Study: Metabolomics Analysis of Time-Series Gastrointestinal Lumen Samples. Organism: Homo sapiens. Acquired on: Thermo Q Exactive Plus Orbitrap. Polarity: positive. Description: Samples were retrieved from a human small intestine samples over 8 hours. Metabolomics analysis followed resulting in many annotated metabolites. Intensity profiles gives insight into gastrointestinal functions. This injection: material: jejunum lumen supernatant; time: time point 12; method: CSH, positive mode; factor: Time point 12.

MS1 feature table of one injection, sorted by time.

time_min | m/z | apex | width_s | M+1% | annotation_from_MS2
1.44 | 479.3356 | 1.6e6 | 2 | - |
1.45 | 496.1319 | 5.4e6 | 4 | 35 |
1.47 | 522.3572 | 2.1e8 | 3 | 28 | C26H53NO7P+
1.47 | 1017.6932 | 1.4e7 | 3 | 45 |
1.47 | 1013.6592 | 8.3e6 | 6 | 55 | C48H100N2NaO14P2+
1.47 | 454.2946 | 5.0e6 | 3 | 31 | LPE 16:0, C21H44NO7P [M+H]+
1.47 | 130.5867 | 2.1e6 | 3 | - |
1.47 | 1014.1604 | 1.7e6 | 2 | - |
1.47 | 765.9911 | 1.4e6 | 3 | 79 |
1.47 | 1262.3276 | 1.4e6 | 3 | - |
1.47 | 130.5898 | 1.3e6 | 3 | - |
1.49 | 1039.6738 | 2.0e6 | 4 | - |
1.50 | 141.0009 | 3.8e6 | 7 | 8 |
1.50 | 130.1595 | 1.8e6 | 4 | - | C8H20N+
1.59 | 612.3266 | 1.3e6 | 4 | 27 |
1.59 | 1039.6750 | 1.2e6 | 3 | 72 |
1.59 | 560.3131 | 1.1e6 | 4 | - |
1.59 | 522.3574 | 3.6e8 | 3 | 29 |
1.59 | 544.3394 | 2.6e7 | 4 | 28 |
1.59 | 1065.6908 | 7.0e6 | 3 | 60 | C52H104N2NaO14P2+
1.59 | 1043.7086 | 4.4e6 | 2 | 51 | C52H105N2O14P2+
1.59 | 130.5867 | 3.8e6 | 3 | - |
1.59 | 130.5899 | 2.7e6 | 3 | - |
1.62 | 400.3448 | 6.5e6 | 3 | 34 |
1.63 | 502.3756 | 3.1e7 | 4 | 29 |
1.63 | 546.4020 | 8.7e6 | 3 | 31 | C29H56NO8+
1.63 | 440.3750 | 5.3e6 | 4 | 27 |
1.63 | 548.3732 | 4.4e6 | 4 | 26 |
1.63 | 590.4284 | 2.0e6 | 4 | 35 |
1.63 | 530.4077 | 1.5e6 | 3 | 36 |
1.63 | 370.2966 | 2.4e8 | 4 | 24 | C21H40NO4+
1.63 | 458.3493 | 8.3e7 | 4 | 28 |
1.63 | 326.2702 | 3.6e7 | 4 | 22 | C19H36NO3+
1.63 | 442.3542 | 3.1e7 | 4 | - | C25H48NO5+
1.63 | 354.3016 | 2.0e7 | 4 | 23 | C21H40NO3+
1.63 | 227.1286 | 9.9e6 | 4 | 13 | C12H19O4+
1.63 | 486.3807 | 9.1e6 | 4 | 38 | C27H52NO6+
1.63 | 419.2782 | 4.6e6 | 4 | 26 |
1.63 | 484.4016 | 4.1e6 | 4 | 31 |
1.63 | 480.3104 | 3.1e6 | 3 | 32 |
1.63 | 183.1023 | 2.6e6 | 4 | 9 |
1.63 | 454.3909 | 2.5e6 | 4 | 32 |
1.63 | 426.3593 | 2.1e6 | 4 | 29 |
1.63 | 441.3225 | 2.1e6 | 4 | - |
1.63 | 165.0917 | 1.7e6 | 3 | - |
1.63 | 384.3121 | 1.7e6 | 4 | - |
1.64 | 414.3229 | 2.0e8 | 4 | 25 | C23H44NO5+
1.64 | 398.3279 | 7.2e7 | 4 | 26 |
1.64 | 331.2256 | 1.3e7 | 4 | 21 |
1.64 | 375.2518 | 8.8e6 | 4 | 23 |
1.64 | 353.2699 | 6.4e6 | 4 | 26 | C21H37O4+
1.64 | 141.0009 | 4.1e6 | 8 | - |
1.64 | 463.3047 | 1.6e6 | 3 | 35 |
1.64 | 470.3856 | 1.4e6 | 4 | - |
1.65 | 397.2963 | 2.0e7 | 4 | 30 | C23H41O5+
1.65 | 121.0652 | 3.2e6 | 4 | - |
1.65 | 271.1550 | 2.6e6 | 4 | 15 |
1.65 | 443.3577 | 8.4e6 | 4 | 16 |
1.65 | 498.4172 | 1.8e6 | 4 | 32 |
1.66 | 526.3160 | 1.3e6 | 6 | 28 |
1.67 | 130.1596 | 2.0e6 | 11 | - | C8H20N+
1.70 | 141.0010 | 4.1e6 | 13 | - |
1.70 | 532.3395 | 1.6e6 | 5 | - |
1.71 | 438.2997 | 1.3e6 | 4 | 27 |
1.75 | 130.1597 | 1.9e6 | 3 | - | C8H20N+
1.79 | 426.3593 | 2.4e7 | 3 | 29 | CAR 18:1, C25H47NO4 [M+H]+
1.79 | 548.3734 | 3.1e6 | 3 | 32 |
1.80 | 510.3574 | 6.0e7 | 4 | 28 |
1.80 | 532.3394 | 6.1e6 | 4 | 28 |
1.87 | 384.3124 | 5.7e6 | 6 | 23 | C22H42NO4+
1.87 | 428.3388 | 4.4e6 | 6 | 26 | C24H46NO5+
1.87 | 412.3437 | 2.3e6 | 5 | 32 |
1.87 | 472.3652 | 1.8e6 | 5 | 28 | C26H50NO6+
2.01 | 130.1597 | 2.1e6 | 2 | - | C8H20N+
2.02 | 425.2678 | 2.1e6 | 3 | 27 |
2.04 | 524.3733 | 7.1e6 | 4 | 29 | LPC 18:0, C26H54NO7P [M+H]+
2.05 | 130.1596 | 2.3e6 | 9 | - | C8H20N+
2.12 | 377.2677 | 9.9e6 | 4 | 23 |
2.12 | 372.3123 | 1.6e6 | 3 | 27 | C21H42NO4+
2.12 | 355.2857 | 3.1e6 | 3 | 22 |
2.12 | 739.5328 | 2.5e6 | 3 | 45 |
2.12 | 762.6092 | 1.8e6 | 3 | 48 |
2.12 | 263.2382 | 1.2e6 | 3 | 15 | C18H31O+
2.13 | 141.0010 | 3.7e6 | 4 | - |
2.13 | 368.3538 | 1.6e6 | 3 | 27 | C23H46NO2+
2.14 | 396.3124 | 1.1e6 | 3 | 22 |
2.15 | 401.2679 | 5.0e6 | 3 | 25 |
2.16 | 130.1596 | 2.4e6 | 5 | - | C8H20N+
2.22 | 131.0905 | 5.3e6 | 1 | - |
2.22 | 808.0386 | 2.4e6 | 3 | 96 |
2.22 | 131.3414 | 1.8e6 | 4 | - |
2.22 | 524.1550 | 1.7e6 | 4 | 31 |
2.23 | 524.3733 | 6.0e8 | 4 | 30 |
2.23 | 1047.7403 | 9.7e6 | 2 | 57 | C52H109N2O14P2+
2.23 | 1069.7225 | 6.8e6 | 3 | 62 | C52H108N2NaO14P2+
2.23 | 131.0907 | 6.3e6 | 4 | - |
2.23 | 131.0938 | 4.6e6 | 3 | - |
2.23 | 1070.2244 | 1.6e6 | 3 | 39 |
2.23 | 131.3446 | 1.2e6 | 4 | - |
2.24 | 546.3552 | 5.5e7 | 5 | 29 |
2.24 | 372.3123 | 3.5e6 | 2 | 27 | MG 18:2, C21H38O4 [M+NH4]+
2.24 | 355.2856 | 1.8e6 | 2 | 30 |
2.24 | 614.3429 | 1.5e6 | 6 | 29 |
2.24 | 562.3298 | 1.3e6 | 6 | 31 |
2.24 | 263.2380 | 1.3e6 | 2 | - |
2.25 | 141.0010 | 4.5e6 | 11 | - |
2.28 | 482.3260 | 1.2e7 | 3 | 25 |
2.28 | 504.3082 | 1.1e6 | 4 | 25 |
2.30 | 130.1596 | 2.5e6 | 5 | - | C8H20N+
2.35 | 650.4421 | 2.6e6 | 5 | 39 |
2.37 | 141.0010 | 4.4e6 | 3 | - |
2.38 | 550.3891 | 1.9e6 | 4 | 33 | LPC 20:1, C28H56NO7P [M+H]+
2.43 | 428.3751 | 1.8e6 | 4 | 28 |
2.45 | 141.0010 | 4.1e6 | 7 | - |
2.45 | 626.4289 | 1.3e6 | 3 | 35 | C34H60NO9+
2.59 | 373.2128 | 2.9e6 | 3 | 24 |
2.59 | 346.2755 | 1.5e6 | 3 | 24 |
2.61 | 466.3311 | 2.5e6 | 4 | 26 | C23H48NO6P [M+H]+
2.67 | 130.1596 | 2.7e6 | 21 | - | C8H20N+
2.68 | 353.2676 | 3.0e6 | 3 | 22 |
2.68 | 679.4209 | 1.3e6 | 3 | 44 |
2.72 | 766.6405 | 1.3e6 | 5 | 43 |
2.75 | 379.2833 | 5.4e7 | 3 | 24 |
2.75 | 743.5640 | 1.3e7 | 4 | 43 |
2.75 | 357.3013 | 1.2e7 | 4 | 22 | MG 18:1, C21H40O4 [M+H]+
2.75 | 738.6088 | 4.2e6 | 4 | 44 |
2.75 | 735.5777 | 4.0e6 | 3 | 46 |
2.75 | 339.2908 | 3.5e6 | 4 | 23 | C21H39O3+
2.75 | 374.3280 | 3.3e6 | 4 | 22 |
2.75 | 742.5670 | 3.1e6 | 4 | - |
2.75 | 265.2537 | 1.8e6 | 4 | 18 | C18H33O+
2.81 | 130.1596 | 3.1e6 | 7 | - | C8H20N+
2.85 | 141.0010 | 4.5e6 | 22 | - |
2.87 | 379.2833 | 1.0e8 | 3 | 24 |
2.87 | 743.5640 | 1.5e7 | 3 | 47 |
2.87 | 357.3014 | 1.5e7 | 2 | 22 | MG 18:1, C21H40O4 [M+H]+
2.87 | 374.3281 | 1.3e7 | 2 | 25 | MG 18:1, C21H40O4 [M+NH4]+
2.87 | 735.5778 | 4.5e6 | 2 | 44 | C42H80NaO8+
2.87 | 765.5462 | 4.4e6 | 3 | 46 |
2.87 | 742.5671 | 3.4e6 | 3 | - |
2.87 | 339.2908 | 3.3e6 | 2 | 24 |
2.87 | 265.2538 | 2.9e6 | 2 | 16 | C18H33O+
2.87 | 738.6090 | 2.8e6 | 2 | 51 |
2.87 | 140.0688 | 1.7e6 | 3 | - |
2.87 | 395.2573 | 1.4e6 | 3 | 24 |
2.88 | 447.2711 | 2.4e6 | 5 | 28 |
2.88 | 678.4733 | 1.3e6 | 3 | 54 | C35H69NO9P+
2.92 | 431.3860 | 1.1e7 | 2 | 24 |
2.92 | 228.1968 | 3.5e6 | 3 | 15 | C13H26NO2+
2.92 | 408.3101 | 3.0e6 | 3 | 24 |
2.92 | 226.1811 | 1.8e6 | 2 | 14 |
2.92 | 473.4332 | 1.7e6 | 2 | 29 |
2.92 | 487.4489 | 1.2e6 | 3 | 28 |
2.92 | 430.3657 | 1.2e6 | 2 | 35 |
3.02 | 546.4025 | 4.8e6 | 3 | 33 |
3.02 | 518.3709 | 4.7e6 | 3 | 31 | C27H52NO8+
3.02 | 523.3263 | 2.2e6 | 3 | 30 |
3.02 | 141.0010 | 4.6e6 | 19 | - |
3.05 | 431.3859 | 8.4e6 | 2 | 26 |
3.05 | 473.4332 | 1.4e6 | 2 | 25 |
3.05 | 228.1968 | 3.9e6 | 2 | 14 | C13H26NO2+
3.05 | 408.3100 | 3.5e6 | 2 | 24 |
3.05 | 244.1918 | 1.7e6 | 2 | 13 | C13H26NO3+
3.05 | 226.1811 | 1.2e6 | 3 | 13 |
3.07 | 367.2833 | 4.0e7 | 2 | 22 |
3.07 | 345.3013 | 1.4e7 | 2 | 21 |
3.07 | 719.5638 | 8.0e6 | 2 | 41 |
3.07 | 362.3279 | 6.8e6 | 2 | 22 | C20H44NO4+
3.07 | 711.5774 | 4.9e6 | 2 | 45 |
3.07 | 714.6085 | 4.7e6 | 2 | 40 |
3.07 | 327.2906 | 4.5e6 | 2 | 21 | C20H39O3+
3.07 | 741.5458 | 1.9e6 | 3 | 39 |
3.07 | 718.5669 | 1.9e6 | 2 | - |
3.07 | 742.6401 | 1.6e6 | 3 | 43 |
3.07 | 369.3529 | 1.2e6 | 2 | 24 |
3.08 | 552.4047 | 1.5e6 | 2 | 32 | LPC 20:0, C28H58NO7P [M+H]+
3.09 | 435.2709 | 1.2e6 | 3 | 22 |
3.14 | 186.0589 | 3.4e6 | 27 | - |
3.15 | 130.1596 | 4.4e6 | 21 | - | C8H20N+
3.18 | 436.3438 | 3.3e6 | 7 | - |
3.19 | 284.2960 | 5.7e6 | 2 | 17 |
3.19 | 489.2819 | 3.8e6 | 4 | 27 |
3.20 | 381.3014 | 4.4e7 | 2 | 26 | C23H41O4+
3.20 | 474.3152 | 2.5e6 | 2 | 27 |
3.20 | 479.2530 | 2.2e6 | 3 | 25 |
3.20 | 140.0688 | 1.1e6 | 3 | - |
3.21 | 421.2939 | 2.3e8 | 3 | 26 |
3.21 | 399.3121 | 8.6e6 | 3 | 25 | C23H43O5+
3.21 | 819.5995 | 8.3e6 | 3 | 56 |
3.21 | 437.2681 | 4.8e6 | 4 | 25 |
3.22 | 416.3389 | 1.8e8 | 3 | 26 | C23H46NO5+
3.22 | 339.2908 | 2.2e7 | 3 | 19 | C21H39O3+
3.22 | 1225.8910 | 1.4e6 | 2 | 66 |
3.22 | 845.5967 | 1.3e6 | 3 | 55 |
3.23 | 149.0239 | 3.2e6 | 4 | - | C8H5O3+
3.24 | 444.3700 | 6.3e6 | 4 | 29 |
3.24 | 500.4330 | 1.2e6 | 3 | 28 |
3.26 | 436.3438 | 1.2e7 | 3 | 28 |
3.27 | 492.4067 | 3.6e6 | 3 | 35 |
3.27 | 336.2910 | 1.4e6 | 2 | 20 | C21H38NO2+
3.29 | 186.0589 | 4.5e6 | 106 | - |
3.29 | 140.0687 | 1.1e6 | 4 | 3 |
3.30 | 327.2283 | 6.9e6 | 3 | 20 |
3.30 | 379.3197 | 3.8e6 | 2 | 24 |
3.30 | 236.0726 | 2.6e6 | 3 | 11 |
3.30 | 362.2381 | 1.4e6 | 2 | 25 |
3.30 | 603.4685 | 1.4e6 | 2 | 52 |
3.31 | 381.2990 | 8.6e6 | 2 | 23 |
3.32 | 449.2867 | 2.3e6 | 2 | - |
3.38 | 141.0010 | 5.0e6 | 70 | - |
3.51 | 391.2858 | 1.7e8 | 3 | 27 |
3.51 | 436.3437 | 1.1e8 | 3 | 29 |
3.51 | 413.2678 | 3.6e7 | 4 | 28 |
3.51 | 149.0239 | 3.6e7 | 3 | 8 | C8H5O3+
3.51 | 478.3910 | 3.5e7 | 3 | 32 | C29H52NO4+
3.51 | 492.4066 | 2.6e7 | 3 | 34 |
3.51 | 803.5468 | 2.1e7 | 2 | 54 |
3.51 | 610.4339 | 8.7e6 | 2 | 33 | C34H60NO8+
3.51 | 464.3753 | 7.0e6 | 3 | 29 |
3.51 | 435.3235 | 4.8e6 | 3 | - |
3.51 | 279.1602 | 3.2e6 | 3 | 19 |
3.51 | 429.2418 | 2.5e6 | 4 | 26 |
3.51 | 422.3280 | 1.9e6 | 3 | 26 | C25H44NO4+
3.51 | 798.5914 | 1.6e6 | 2 | 48 |
3.51 | 450.3592 | 1.5e6 | 3 | 31 |
3.54 | 371.3171 | 7.8e6 | 3 | 23 | Di(2-ethylhexyl) adipate, C22H42O4 [M+H]+
3.54 | 416.3750 | 6.4e6 | 2 | 25 |
3.54 | 393.2996 | 4.0e6 | 2 | 25 |
3.54 | 388.3437 | 1.8e6 | 3 | 23 | C22H46NO4+
3.54 | 458.4222 | 1.5e6 | 2 | 28 |
3.54 | 472.4381 | 1.2e6 | 2 | 32 |
3.56 | 636.4626 | 2.7e6 | 3 | 34 | C33H67NO8P+
3.56 | 360.3273 | 2.3e6 | 2 | 26 | C24H42NO+
3.75 | 338.3430 | 3.0e7 | 2 | 25 | C22H44NO+
3.75 | 360.3249 | 1.4e7 | 2 | 25 |
3.75 | 149.0239 | 4.2e6 | 14 | - | C8H5O3+
3.75 | 383.4009 | 2.2e6 | 3 | 24 |
3.76 | 675.6788 | 4.9e6 | 2 | 48 | C44H87N2O2+
3.76 | 697.6608 | 2.0e6 | 2 | 42 | C44H86N2NaO2+
4.00 | 226.9523 | 1.2e6 | 64 | - |
4.03 | 939.6001 | 1.4e6 | 3 | 72 |
4.09 | 388.3590 | 2.3e6 | 3 | 29 | C26H46NO+
4.17 | 712.5544 | 2.1e6 | 2 | 46 |
4.30 | 804.5571 | 1.3e6 | 3 | 59 | PC 38:7, C46H78NO8P [M+H]+
4.34 | 479.3727 | 3.2e7 | 3 | 30 |
4.34 | 474.4174 | 1.4e7 | 3 | 29 | DG 24:0, C27H52O5 [M+NH4]+
4.34 | 935.7566 | 7.9e6 | 3 | 61 |
4.34 | 502.4486 | 7.0e6 | 3 | 30 |
4.34 | 257.2122 | 5.0e6 | 3 | 14 | C15H29O3+
4.34 | 439.3798 | 4.6e6 | 3 | 28 | C27H51O4+
4.34 | 558.5117 | 2.0e6 | 3 | 33 |
4.34 | 149.0240 | 1.8e6 | 12 | - | C8H5O3+
4.34 | 495.3467 | 1.8e6 | 4 | 26 |
4.34 | 754.5415 | 1.6e6 | 5 | 47 |
4.34 | 547.3605 | 1.6e6 | 3 | 29 |
4.34 | 544.4960 | 1.5e6 | 3 | 41 |
4.35 | 780.5573 | 2.6e6 | 4 | 43 | C44H78NO8P [M+H]+
4.38 | 141.0010 | 5.1e6 | 17 | - |
4.40 | 704.5254 | 1.5e6 | 5 | 44 | C38H75NO8P+
4.45 | 754.5416 | 2.7e6 | 4 | 50 |
4.45 | 731.5964 | 1.3e6 | 3 | 48 |
4.45 | 772.5524 | 1.2e6 | 4 | 54 |
4.54 | 730.5412 | 1.8e7 | 4 | 44 | C40H77NO8P+
4.54 | 752.5235 | 2.0e6 | 4 | 47 | C40H76NO8P [M+Na]+
4.58 | 714.5698 | 4.4e6 | 4 | 49 | C44H76NO6+
4.58 | 731.5964 | 1.4e6 | 3 | 55 |
4.62 | 756.5571 | 3.5e7 | 4 | 46 |
4.62 | 778.5393 | 4.9e6 | 4 | 46 | C42H78NO8P [M+Na]+
4.64 | 780.5572 | 5.1e7 | 4 | 49 | C44H78NO8P [M+H]+
4.64 | 802.5392 | 7.7e6 | 4 | 51 | C44H78NNaO8P+
4.64 | 870.5278 | 1.5e6 | 4 | 52 |
4.66 | 806.5730 | 1.0e7 | 4 | 51 | PC 38:6, C46H80NO8P [M+H]+
4.66 | 828.5551 | 1.3e6 | 5 | 55 | C46H80NO8P [M+Na]+
4.74 | 782.5729 | 4.5e7 | 4 | 49 |
4.74 | 804.5550 | 6.5e6 | 4 | 51 |
4.74 | 768.5574 | 2.9e6 | 4 | 51 |
4.74 | 872.5432 | 1.5e6 | 4 | 43 |
4.75 | 141.0010 | 4.9e6 | 9 | - |
4.82 | 756.5572 | 4.7e7 | 5 | 46 |
4.82 | 778.5392 | 6.7e6 | 4 | 49 |
4.82 | 141.0010 | 5.0e6 | 6 | - |
4.82 | 846.5273 | 1.7e6 | 4 | 45 |
4.82 | 744.5571 | 1.1e7 | 5 | 46 | C41H78NO8P [M+H]+
4.82 | 766.5390 | 1.4e6 | 4 | 61 | C41H78NO8P [M+Na]+
4.88 | 828.5549 | 1.4e7 | 4 | 55 |
4.88 | 896.5430 | 1.8e6 | 4 | 56 |
4.89 | 806.5731 | 1.8e8 | 4 | 52 | C46H81NO8P+
4.89 | 905.5980 | 1.9e6 | 5 | - |
4.89 | 201.6394 | 1.9e6 | 4 | 13 |
4.89 | 201.6455 | 1.1e6 | 4 | - |
4.92 | 706.5410 | 4.5e7 | 4 | 42 | C38H76NO8P [M+H]+
4.92 | 738.5524 | 1.4e6 | 3 | 45 |
4.93 | 770.5729 | 7.0e6 | 6 | 51 | C43H80NO8P [M+H]+
4.93 | 904.5951 | 3.6e6 | 5 | - |
4.93 | 627.5374 | 3.5e6 | 5 | 47 |
4.93 | 716.5699 | 2.7e6 | 4 | 44 | HexCer 34:1;O3, C40H77NO9 [M+H]+
4.93 | 728.5234 | 2.2e6 | 5 | - |
4.93 | 149.0239 | 2.2e6 | 18 | - | C8H5O3+
4.93 | 909.5506 | 2.1e6 | 3 | 42 |
4.93 | 776.5837 | 2.0e6 | 3 | 44 |
4.93 | 887.5682 | 1.8e6 | 5 | 52 |
4.94 | 369.3530 | 2.1e7 | 3 | 28 | C27H45+
4.94 | 832.5888 | 9.0e6 | 4 | 53 | C48H82NO8P [M+H]+
4.94 | 794.5731 | 2.2e6 | 4 | 52 |
4.97 | 603.5371 | 1.6e6 | 3 | 51 |
4.98 | 732.5567 | 1.5e8 | 5 | 45 |
4.98 | 183.1358 | 1.6e6 | 5 | 12 |
4.98 | 880.5952 | 1.5e6 | 3 | 50 |
4.98 | 754.5387 | 1.2e7 | 3 | 46 |
4.99 | 822.5260 | 1.7e6 | 4 | 49 |
5.00 | 141.0009 | 5.3e6 | 13 | - |
5.00 | 214.1026 | 1.2e6 | 33 | - |
5.01 | 872.5432 | 1.9e6 | 6 | - |
5.01 | 779.5471 | 1.8e6 | 3 | 94 |
5.03 | 782.5726 | 5.8e8 | 4 | 49 |
5.03 | 804.5544 | 2.4e7 | 5 | 47 |
5.03 | 195.6395 | 6.0e6 | 4 | 13 |
5.03 | 195.6453 | 4.2e6 | 4 | 12 |
5.03 | 195.8902 | 2.9e6 | 4 | - |
5.03 | 1514.1213 | 2.2e6 | 4 | 105 |
5.03 | 195.8960 | 2.0e6 | 4 | - |
5.03 | 782.9821 | 1.3e6 | 4 | 136 |
5.04 | 1564.1370 | 6.8e6 | 4 | 100 |
5.04 | 793.5624 | 1.8e6 | 5 | 136 |
5.04 | 1586.1193 | 1.7e6 | 4 | 136 |
5.04 | 1195.3375 | 1.3e6 | 4 | 154 |
5.06 | 805.0554 | 2.4e6 | 5 | - |
5.08 | 830.5696 | 3.2e6 | 3 | 53 |
5.08 | 792.5551 | 2.0e6 | 2 | 76 |
5.09 | 808.5882 | 5.2e7 | 4 | 52 |
5.09 | 1540.1343 | 2.7e6 | 3 | 73 |
5.09 | 781.0559 | 2.1e6 | 2 | 50 |
5.09 | 848.5419 | 1.6e6 | 2 | 59 |
5.09 | 820.5877 | 1.2e6 | 3 | 43 |
5.09 | 780.5541 | 1.8e7 | 8 | 56 | C42H80NO8P [M+Na]+
5.10 | 1159.3390 | 1.3e6 | 2 | 155 |
5.11 | 1148.8466 | 1.5e6 | 5 | 36 |
5.12 | 125.0002 | 1.2e6 | 4 | - |
5.12 | 304.1786 | 2.2e6 | 4 | - |
5.13 | 758.5725 | 1.6e9 | 5 | 46 | C42H81NO8P+
5.13 | 717.5930 | 1.1e8 | 4 | 45 |
5.13 | 1516.1368 | 3.4e7 | 4 | 97 |
5.13 | 189.6395 | 1.7e7 | 5 | - |
5.13 | 189.6450 | 1.1e7 | 4 | - |
5.13 | 189.8902 | 7.7e6 | 5 | - |
5.13 | 189.8957 | 4.9e6 | 5 | - |
5.13 | 184.0740 | 4.1e6 | 5 | - | C5H15NO4P+
5.13 | 758.1793 | 3.3e6 | 5 | 213 |
5.13 | 1475.1580 | 3.3e6 | 3 | 99 |
5.13 | 758.9453 | 3.0e6 | 5 | 45 |
5.13 | 1538.1195 | 2.4e6 | 6 | 104 |
5.13 | 190.1409 | 1.9e6 | 5 | - |
5.13 | 759.1806 | 1.5e6 | 5 | - |
5.13 | 190.1464 | 1.3e6 | 4 | - |
5.13 | 168.4564 | 1.2e6 | 4 | - |
5.13 | 168.5679 | 1.2e6 | 3 | - |
5.14 | 759.5108 | 3.9e6 | 4 | - |
5.14 | 304.1836 | 2.1e6 | 3 | - |
5.14 | 179.3949 | 1.2e6 | 4 | - |
5.14 | 1148.3458 | 1.2e6 | 5 | 101 |
5.14 | 769.5635 | 3.2e6 | 6 | 97 |
5.17 | 1159.3376 | 1.3e6 | 3 | - |
5.17 | 536.1674 | 3.7e6 | 4 | 51 |
5.17 | 739.5750 | 2.7e6 | 5 | 47 | C40H81N2O6P [M+Na]+
5.17 | 781.0554 | 1.8e6 | 4 | - |
5.20 | 784.5882 | 1.7e8 | 4 | 50 |
5.20 | 1542.1532 | 2.4e6 | 4 | 81 |
5.20 | 196.1433 | 1.8e6 | 4 | 13 |
5.20 | 848.5423 | 1.6e6 | 6 | 44 |
5.20 | 793.5622 | 1.3e6 | 4 | 128 |
5.20 | 720.5565 | 2.4e6 | 4 | 43 | PC 31:0, C39H78NO8P [M+H]+
5.26 | 141.0009 | 5.3e6 | 7 | - |
5.29 | 784.5887 | 1.7e8 | 4 | 49 |
5.29 | 196.1434 | 1.8e6 | 4 | 14 |
5.29 | 196.1493 | 1.1e6 | 4 | 16 |
5.30 | 746.5726 | 1.8e7 | 4 | 46 |
5.30 | 806.5704 | 1.7e7 | 5 | 54 |
5.30 | 768.5547 | 1.5e6 | 5 | 48 |
5.30 | 214.1025 | 1.2e6 | 21 | - |
5.31 | 807.0722 | 2.4e6 | 4 | - |
5.31 | 1568.1691 | 1.4e6 | 3 | 93 |
5.32 | 874.5586 | 2.8e6 | 10 | 62 |
5.35 | 796.5881 | 3.9e6 | 9 | 47 | C45H83NO8P+
5.37 | 810.6044 | 9.1e6 | 10 | 51 | PC 38:4, C46H84NO8P [M+H]+
5.37 | 832.5866 | 1.2e6 | 6 | 53 | C46H84NO8P [M+Na]+
5.41 | 413.2678 | 4.0e6 | 11 | 27 |
5.43 | 768.5934 | 1.2e6 | 5 | - | C44H82NO7P [M+H]+
5.44 | 605.5528 | 1.6e6 | 4 | 44 |
5.45 | 882.6109 | 1.1e6 | 4 | 48 |
5.46 | 772.5885 | 2.0e7 | 4 | 49 | C43H82NO8P [M+H]+
5.46 | 397.3844 | 2.1e6 | 4 | 35 |
5.46 | 149.0239 | 1.7e6 | 4 | 11 | C8H5O3+
5.47 | 478.3910 | 3.0e6 | 16 | 32 |
5.47 | 794.5703 | 1.6e6 | 10 | - |
5.48 | 834.6045 | 7.4e6 | 6 | 51 | C48H84NO8P [M+H]+
5.49 | 141.0010 | 5.3e6 | 14 | - |
5.51 | 436.3438 | 6.8e6 | 14 | 27 |
5.51 | 186.0589 | 3.6e6 | 24 | 8 |
5.52 | 492.4067 | 2.3e6 | 16 | 38 | C30H54NO4+
5.53 | 756.5551 | 1.9e6 | 4 | 42 |
